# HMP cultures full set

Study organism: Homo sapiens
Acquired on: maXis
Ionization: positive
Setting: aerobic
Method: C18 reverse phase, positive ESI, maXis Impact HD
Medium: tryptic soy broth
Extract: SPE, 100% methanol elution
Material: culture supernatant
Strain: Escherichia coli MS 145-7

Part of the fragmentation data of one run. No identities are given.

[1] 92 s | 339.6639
84.0359 [112]; 130.0448 [113]; 147.0670 [240]; 165.0745 [163]; 171.0607 [104]; 190.0582 [514]; 193.0695 [227]; 217.0694 [188]; 227.1069 [134]; 235.0802 [999]; 244.1276 [597]; 304.1032 [574]; 322.1133 [405]; 323.1205 [137]

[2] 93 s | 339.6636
110.0633 [117]; 130.0430 [149]; 147.0721 [656]; 165.0738 [124]; 190.0584 [659]; 215.0914 [162]; 227.1042 [217]; 235.0808 [999]; 236.0712 [134]; 244.1267 [519]; 294.1191 [119]; 304.1032 [328]; 315.0641 [234]; 322.1118 [452]

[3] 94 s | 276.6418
84.0360 [136]; 86.0873 [75]; 102.0453 [73]; 110.0640 [999]; 128.0683 [159]; 166.0571 [84]; 167.0808 [118]; 185.0850 [83]; 209.1086 [127]; 212.1222 [203]; 213.0817 [74]; 218.1188 [101]; 227.1125 [303]; 259.1018 [76]

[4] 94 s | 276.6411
82.0557 [100]; 84.0363 [160]; 86.0873 [259]; 102.0478 [138]; 110.0642 [999]; 116.0650 [146]; 128.0623 [101]; 167.0765 [102]; 209.1133 [207]; 212.1186 [653]; 218.1193 [157]; 227.1096 [442]; 232.1166 [103]; 259.1054 [150]

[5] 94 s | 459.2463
86.0878 [304]; 129.0981 [192]; 131.1118 [84]; 136.0691 [108]; 197.1256 [124]; 203.1002 [335]; 215.1364 [172]; 217.1159 [999]; 239.1465 [87]; 240.1336 [94]; 244.1228 [90]; 261.1207 [214]; 360.6867 [443]; 361.1878 [236]

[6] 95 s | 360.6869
84.0349 [86]; 84.0727 [132]; 86.0876 [102]; 110.0644 [386]; 116.0644 [999]; 117.0677 [57]; 129.0954 [375]; 156.0690 [76]; 251.1452 [96]; 289.1593 [439]; 303.1535 [157]; 312.1617 [103]; 351.6815 [63]; 360.6870 [993]

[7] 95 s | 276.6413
82.0554 [103]; 83.0572 [76]; 84.0355 [133]; 90.0481 [85]; 102.0456 [81]; 110.0629 [999]; 167.0784 [210]; 169.1293 [108]; 185.0869 [162]; 209.1141 [76]; 212.1187 [325]; 213.0800 [176]; 218.1151 [160]; 227.1115 [437]

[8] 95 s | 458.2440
84.0360 [121]; 84.0724 [233]; 86.0882 [724]; 129.0969 [364]; 167.0763 [103]; 197.1249 [128]; 203.0989 [999]; 217.1161 [817]; 227.0665 [103]; 242.1466 [127]; 244.1273 [217]; 261.1188 [131]; 360.6868 [947]; 361.1918 [345]

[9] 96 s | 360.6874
84.0732 [82]; 86.0901 [85]; 110.0632 [248]; 116.0638 [999]; 117.0691 [48]; 129.0966 [270]; 156.0723 [44]; 181.0553 [37]; 253.1267 [43]; 289.1567 [215]; 303.1557 [102]; 305.1736 [70]; 317.0997 [36]; 360.6861 [926]

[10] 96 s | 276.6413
81.0312 [89]; 82.0550 [78]; 83.0521 [54]; 84.0357 [149]; 90.0460 [72]; 110.0648 [999]; 128.0619 [64]; 143.1118 [58]; 167.0814 [52]; 209.1098 [78]; 212.1187 [331]; 227.1123 [122]; 266.1254 [84]; 268.1404 [54]

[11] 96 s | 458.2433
84.0353 [76]; 84.0721 [172]; 86.0883 [448]; 129.0974 [148]; 203.1001 [999]; 217.1152 [109]; 239.1485 [142]; 240.1251 [108]; 242.1509 [143]; 244.1265 [165]; 300.1408 [102]; 356.1838 [126]; 360.6829 [166]; 361.1836 [112]

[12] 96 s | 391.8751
84.0362 [165]; 84.0732 [210]; 86.0875 [111]; 116.0670 [93]; 129.0961 [178]; 130.0450 [117]; 147.0732 [177]; 197.1269 [230]; 198.1184 [106]; 217.1226 [116]; 227.1006 [100]; 244.1285 [999]; 245.1328 [153]; 254.1053 [84]

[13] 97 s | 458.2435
84.0735 [219]; 86.0873 [428]; 129.0959 [209]; 139.0801 [104]; 166.0826 [121]; 181.1281 [104]; 185.0921 [104]; 203.0988 [999]; 217.1197 [162]; 341.2551 [138]; 343.1971 [164]; 356.1859 [128]; 360.6863 [347]; 361.1890 [105]

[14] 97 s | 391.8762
84.0720 [665]; 86.0881 [399]; 87.0474 [117]; 101.0650 [99]; 120.0738 [153]; 129.0975 [201]; 130.0455 [228]; 147.0712 [159]; 217.1238 [228]; 227.1194 [103]; 244.1255 [999]; 245.1306 [342]; 246.1246 [99]; 324.0795 [97]

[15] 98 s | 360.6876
84.0360 [87]; 84.0733 [109]; 110.0640 [450]; 116.0641 [999]; 117.0678 [51]; 129.0961 [280]; 199.0666 [44]; 226.1165 [41]; 239.1432 [86]; 253.1267 [97]; 289.1570 [323]; 303.1526 [185]; 312.1638 [42]; 360.6872 [783]

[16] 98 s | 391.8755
84.0370 [241]; 84.0727 [536]; 86.0889 [407]; 120.0751 [231]; 129.0973 [322]; 130.0429 [349]; 217.1163 [278]; 226.0823 [234]; 226.1138 [112]; 244.1269 [999]; 245.1234 [270]; 349.1858 [144]; 380.1987 [249]; 385.8685 [154]

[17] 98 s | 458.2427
84.0733 [438]; 86.0887 [837]; 129.0949 [668]; 131.1115 [162]; 203.0985 [999]; 217.1185 [183]; 239.1465 [131]; 240.1216 [138]; 242.1414 [238]; 274.0820 [131]; 341.2535 [145]; 343.1983 [214]; 356.1893 [255]; 360.6871 [183]

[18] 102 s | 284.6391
84.0382 [155]; 87.0475 [115]; 98.0522 [243]; 103.0502 [139]; 110.0635 [999]; 126.0510 [211]; 143.1161 [203]; 145.0656 [151]; 194.0578 [159]; 209.0897 [115]; 227.1192 [147]; 233.7461 [115]; 243.0955 [119]; 253.2853 [119]

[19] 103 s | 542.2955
96.0383 [37]; 115.0783 [34]; 130.0455 [67]; 147.0702 [78]; 186.0831 [70]; 244.1277 [999]; 245.1289 [162]; 280.1111 [37]; 299.1733 [82]; 379.1902 [34]; 407.1800 [42]; 456.2141 [32]; 524.2813 [77]; 542.2980 [153]

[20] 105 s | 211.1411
86.0875 [180]; 95.9284 [40]; 98.0516 [70]; 111.0407 [28]; 114.0859 [93]; 131.0620 [36]; 137.0655 [31]; 138.1232 [82]; 163.0379 [43]; 163.9788 [40]; 168.9134 [31]; 182.1119 [32]; 183.1441 [114]; 211.1415 [999]

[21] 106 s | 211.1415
86.0505 [46]; 86.0861 [100]; 98.0474 [56]; 114.0847 [60]; 134.0787 [41]; 138.1211 [68]; 154.0669 [145]; 155.1553 [44]; 165.8978 [37]; 174.0688 [48]; 176.0001 [50]; 183.0057 [46]; 183.1450 [52]; 211.1413 [999]

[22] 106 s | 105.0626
77.0294 [52]; 86.9535 [47]; 95.0435 [92]; 103.0469 [152]; 105.0629 [999]

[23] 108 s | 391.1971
86.0895 [286]; 110.0640 [188]; 120.0716 [354]; 134.0396 [141]; 141.0616 [137]; 147.0683 [230]; 197.1208 [179]; 226.0828 [256]; 229.0989 [166]; 244.1252 [999]; 245.1290 [371]; 294.1418 [179]; 309.6786 [158]; 374.1511 [154]

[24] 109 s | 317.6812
84.0349 [326]; 84.0730 [420]; 129.0974 [302]; 136.0693 [999]; 142.0767 [474]; 148.0546 [235]; 199.1139 [299]; 201.1167 [223]; 227.1163 [275]; 244.1278 [429]; 244.1593 [338]; 245.1257 [199]; 286.1633 [489]; 292.1594 [166]

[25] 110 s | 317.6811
84.0353 [449]; 84.0734 [777]; 91.0449 [199]; 102.0467 [344]; 129.0970 [999]; 130.0434 [399]; 136.0708 [990]; 148.0553 [344]; 227.1006 [502]; 244.1257 [617]; 244.1600 [202]; 286.1630 [440]; 295.1784 [209]; 300.1658 [209]

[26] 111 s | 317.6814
84.0354 [117]; 84.0734 [335]; 91.0458 [124]; 129.0963 [302]; 130.0450 [114]; 136.0709 [999]; 147.0390 [138]; 147.0717 [178]; 148.0529 [139]; 210.1578 [124]; 227.1017 [220]; 244.1279 [372]; 286.1686 [183]; 292.1670 [229]

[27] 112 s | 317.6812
84.0365 [292]; 84.0709 [199]; 102.0482 [190]; 119.0403 [171]; 129.0968 [746]; 130.0462 [280]; 136.0700 [999]; 142.0814 [140]; 148.0546 [197]; 227.1006 [298]; 244.1258 [665]; 244.1606 [198]; 286.1631 [225]; 292.1707 [159]

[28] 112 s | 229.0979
125.0026 [39]; 125.0645 [427]; 153.0972 [184]; 163.9428 [40]; 167.1861 [49]; 174.9971 [39]; 181.0935 [999]; 182.0966 [175]; 186.9625 [39]; 201.0967 [43]; 204.9654 [40]; 212.0169 [39]; 212.0360 [42]; 229.0980 [757]

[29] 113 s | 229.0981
84.0356 [102]; 124.0637 [46]; 125.0649 [651]; 126.0629 [71]; 144.0627 [41]; 149.0464 [41]; 153.0921 [183]; 158.0261 [69]; 181.0485 [53]; 181.0928 [999]; 181.1361 [43]; 182.1010 [102]; 212.0343 [49]; 229.0980 [702]

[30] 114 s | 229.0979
113.9485 [23]; 125.0642 [244]; 153.0584 [25]; 153.0744 [20]; 163.9365 [24]; 167.1544 [23]; 181.0921 [999]; 181.9422 [23]; 182.0941 [70]; 197.0642 [24]; 204.9615 [46]; 205.0149 [29]; 212.0410 [24]; 229.0967 [425]

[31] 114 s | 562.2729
86.0883 [718]; 173.1237 [587]; 187.1405 [279]; 197.1250 [416]; 201.1210 [157]; 215.0991 [340]; 215.1358 [619]; 249.0720 [256]; 296.1956 [578]; 348.1392 [999]; 429.2328 [595]; 449.1905 [226]; 544.2587 [165]; 562.2755 [779]

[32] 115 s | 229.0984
84.0408 [47]; 104.0455 [47]; 119.0154 [48]; 125.0639 [490]; 153.0997 [90]; 169.0402 [54]; 172.0018 [41]; 181.0450 [68]; 181.0924 [999]; 182.0984 [91]; 182.9890 [38]; 186.9522 [70]; 212.0963 [39]; 229.0974 [530]

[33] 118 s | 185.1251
86.0864 [624]; 112.1047 [95]; 113.1109 [67]; 114.0847 [87]; 125.0527 [41]; 140.1035 [180]; 157.1315 [220]; 162.9607 [57]; 168.0704 [51]; 170.0293 [60]; 173.0420 [50]; 174.0500 [47]; 174.9890 [45]; 185.1246 [999]

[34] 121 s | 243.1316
84.0364 [271]; 86.0885 [603]; 102.0489 [53]; 112.0364 [48]; 129.0993 [68]; 130.0444 [107]; 141.0591 [52]; 183.1338 [48]; 197.1258 [999]; 198.1278 [103]; 225.1186 [672]; 226.1213 [59]; 232.0838 [45]; 243.1280 [265]

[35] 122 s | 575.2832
120.0742 [377]; 198.1197 [103]; 203.0925 [152]; 213.1189 [115]; 216.0907 [110]; 216.1214 [108]; 217.1326 [240]; 226.1104 [167]; 245.1271 [228]; 331.1617 [335]; 428.2137 [412]; 429.2256 [125]; 430.2214 [107]; 575.2866 [999]

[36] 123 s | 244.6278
84.0362 [690]; 86.0885 [999]; 87.0957 [139]; 120.0738 [678]; 127.0783 [151]; 130.0402 [416]; 153.0600 [119]; 157.0357 [115]; 189.0105 [127]; 197.1214 [369]; 217.1317 [230]; 225.0923 [111]; 225.1148 [186]; 228.1044 [127]

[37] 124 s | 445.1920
84.0356 [606]; 86.0862 [258]; 101.0649 [165]; 102.0475 [553]; 103.0508 [181]; 130.0419 [224]; 147.0714 [999]; 151.0826 [167]; 156.0686 [212]; 201.1161 [203]; 219.1301 [329]; 245.1134 [393]; 258.1077 [210]; 299.1251 [258]

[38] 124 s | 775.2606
171.0723 [122]; 229.1216 [122]; 254.1111 [237]; 256.0910 [145]; 261.0863 [112]; 264.0935 [142]; 282.1079 [298]; 330.1103 [104]; 417.1944 [152]; 431.1624 [146]; 658.1749 [297]; 659.2747 [163]; 677.2759 [283]; 775.2617 [999]

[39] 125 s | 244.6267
84.0373 [214]; 86.0886 [999]; 87.0835 [96]; 98.0534 [103]; 103.0461 [173]; 120.0736 [420]; 125.9888 [100]; 129.0952 [114]; 130.0432 [236]; 132.0968 [136]; 158.0949 [111]; 197.1183 [114]; 201.1337 [133]; 225.1216 [162]

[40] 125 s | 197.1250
98.0502 [263]; 112.0927 [54]; 124.1070 [74]; 127.0755 [39]; 151.0970 [81]; 154.0644 [49]; 158.0066 [71]; 166.0365 [34]; 174.9673 [62]; 180.1040 [49]; 190.0316 [54]; 197.1252 [999]

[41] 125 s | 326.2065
86.0883 [184]; 88.0299 [23]; 116.0648 [617]; 117.0650 [23]; 133.0559 [21]; 183.1457 [999]; 184.1489 [108]; 185.1615 [200]; 211.1412 [957]; 212.1452 [98]; 213.1564 [114]; 229.1531 [172]; 230.1563 [32]; 326.2070 [144]

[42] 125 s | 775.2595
171.0724 [189]; 229.1171 [133]; 233.0917 [207]; 254.1106 [260]; 256.0908 [120]; 264.0945 [119]; 282.1082 [174]; 431.1618 [99]; 658.1797 [240]; 659.1741 [131]; 659.2790 [108]; 677.2789 [328]; 678.2883 [110]; 775.2618 [999]

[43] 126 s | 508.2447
110.0638 [286]; 120.0727 [93]; 141.0975 [159]; 169.0934 [201]; 185.0903 [124]; 207.1048 [88]; 253.1121 [98]; 256.1287 [158]; 375.2045 [109]; 403.1994 [96]; 419.2148 [115]; 437.2074 [165]; 438.2068 [107]; 508.2484 [999]

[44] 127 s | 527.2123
86.0883 [253]; 183.1036 [173]; 201.1193 [999]; 229.1147 [578]; 266.1455 [275]; 298.1340 [204]; 299.0992 [304]; 300.0995 [151]; 312.1530 [250]; 330.1642 [153]; 428.1426 [171]; 429.2315 [726]; 430.2340 [209]; 527.2115 [450]

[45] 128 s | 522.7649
84.0724 [243]; 86.0880 [832]; 129.0969 [239]; 131.1110 [152]; 148.0550 [299]; 185.0888 [207]; 235.0906 [207]; 240.1323 [140]; 242.1469 [262]; 332.1434 [999]; 333.1486 [158]; 356.1852 [148]; 472.2374 [200]; 522.7646 [229]

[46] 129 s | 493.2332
84.0362 [375]; 86.0883 [63]; 101.0640 [116]; 102.0483 [94]; 129.0596 [221]; 147.0726 [70]; 216.1199 [69]; 226.0787 [99]; 229.1520 [999]; 230.1555 [139]; 240.0955 [179]; 258.1062 [96]; 372.1502 [82]; 483.1832 [77]

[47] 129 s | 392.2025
84.0729 [999]; 86.0892 [650]; 102.0470 [120]; 120.0711 [154]; 129.0959 [444]; 133.0558 [143]; 203.1019 [119]; 217.1189 [374]; 244.0904 [94]; 244.1236 [216]; 245.1131 [482]; 344.6744 [105]; 349.6782 [108]; 380.8564 [101]

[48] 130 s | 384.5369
84.0363 [352]; 86.0870 [173]; 101.0638 [204]; 110.0639 [999]; 155.0867 [367]; 183.1446 [165]; 217.1139 [233]; 229.1522 [646]; 235.1169 [186]; 259.1333 [213]; 266.1221 [468]; 286.1732 [341]; 315.1499 [190]; 363.1764 [604]

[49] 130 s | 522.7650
84.0359 [367]; 86.0884 [980]; 129.0965 [463]; 131.1113 [220]; 138.1219 [215]; 148.0544 [440]; 157.0929 [179]; 215.1376 [132]; 235.0877 [342]; 240.1279 [192]; 242.1505 [213]; 332.1438 [999]; 356.6927 [141]; 391.7238 [130]

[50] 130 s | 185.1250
86.0881 [264]; 87.0913 [34]; 112.1084 [49]; 114.0794 [40]; 128.0290 [40]; 129.0677 [41]; 140.1006 [87]; 140.1204 [34]; 141.0999 [69]; 143.0583 [51]; 146.0380 [55]; 153.0361 [43]; 157.1286 [112]; 185.1265 [999]

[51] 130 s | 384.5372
84.0354 [289]; 86.0879 [249]; 101.0630 [269]; 110.0646 [859]; 155.0867 [272]; 199.1028 [171]; 217.1152 [429]; 229.1526 [223]; 259.1338 [252]; 266.1228 [337]; 296.1578 [256]; 315.1524 [529]; 363.1773 [999]; 363.6787 [277]

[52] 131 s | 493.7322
84.0356 [370]; 86.0877 [187]; 102.0455 [168]; 129.0603 [264]; 129.0991 [223]; 212.1329 [230]; 213.0805 [199]; 217.1244 [211]; 229.1131 [187]; 229.1530 [999]; 240.0961 [257]; 241.0802 [247]; 258.1060 [290]; 309.1135 [178]

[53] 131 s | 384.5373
84.0364 [224]; 86.0874 [187]; 101.0631 [336]; 110.0644 [923]; 155.0863 [337]; 183.1447 [179]; 217.1152 [441]; 259.1322 [239]; 266.1223 [311]; 296.1601 [241]; 314.1708 [154]; 315.1511 [539]; 363.1764 [999]; 363.6774 [376]

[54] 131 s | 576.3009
110.0638 [311]; 120.0746 [405]; 155.0873 [194]; 213.1200 [180]; 217.1198 [339]; 235.1142 [256]; 245.1256 [518]; 266.1233 [275]; 314.1695 [999]; 331.1600 [463]; 419.7221 [233]; 420.2205 [191]; 428.2157 [428]; 576.2993 [646]

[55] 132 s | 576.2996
110.0635 [199]; 120.0742 [323]; 217.1299 [473]; 226.1152 [190]; 235.1157 [167]; 245.1264 [801]; 266.1226 [192]; 314.1697 [999]; 315.1729 [164]; 331.1598 [591]; 332.1621 [154]; 419.7196 [319]; 428.2141 [809]; 468.2472 [158]

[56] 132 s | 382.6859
84.0355 [221]; 102.0473 [209]; 110.0636 [503]; 167.0772 [456]; 185.0882 [172]; 195.0734 [343]; 196.0568 [410]; 217.1204 [220]; 244.1628 [999]; 245.1660 [150]; 259.0724 [258]; 315.1500 [293]; 341.6796 [348]; 363.1770 [318]

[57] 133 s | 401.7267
84.0720 [364]; 86.0872 [244]; 129.0958 [483]; 130.0431 [270]; 136.0703 [172]; 147.0718 [237]; 197.1254 [445]; 199.1034 [150]; 217.1169 [594]; 227.1002 [156]; 244.1282 [999]; 261.1185 [145]; 296.1946 [170]; 299.2077 [229]

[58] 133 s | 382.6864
84.0361 [153]; 84.0728 [134]; 102.0472 [157]; 110.0647 [199]; 129.0957 [136]; 167.0771 [454]; 185.0889 [130]; 195.0728 [282]; 196.0562 [357]; 217.1252 [183]; 244.1636 [999]; 259.0724 [338]; 341.6827 [324]; 363.1799 [232]

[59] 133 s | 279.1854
84.0362 [70]; 84.0717 [553]; 86.0879 [240]; 116.0647 [999]; 117.0663 [92]; 129.0968 [705]; 139.0800 [70]; 185.1652 [62]; 197.1564 [70]; 208.1592 [72]; 210.1597 [99]; 229.1564 [97]; 230.1488 [483]; 256.1624 [165]

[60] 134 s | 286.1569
84.0354 [274]; 86.0880 [513]; 87.0463 [198]; 88.0296 [221]; 120.0731 [176]; 129.0612 [137]; 133.0542 [349]; 170.1127 [106]; 197.1259 [386]; 213.0845 [581]; 215.1373 [999]; 216.1405 [123]; 230.1094 [244]; 243.1316 [883]
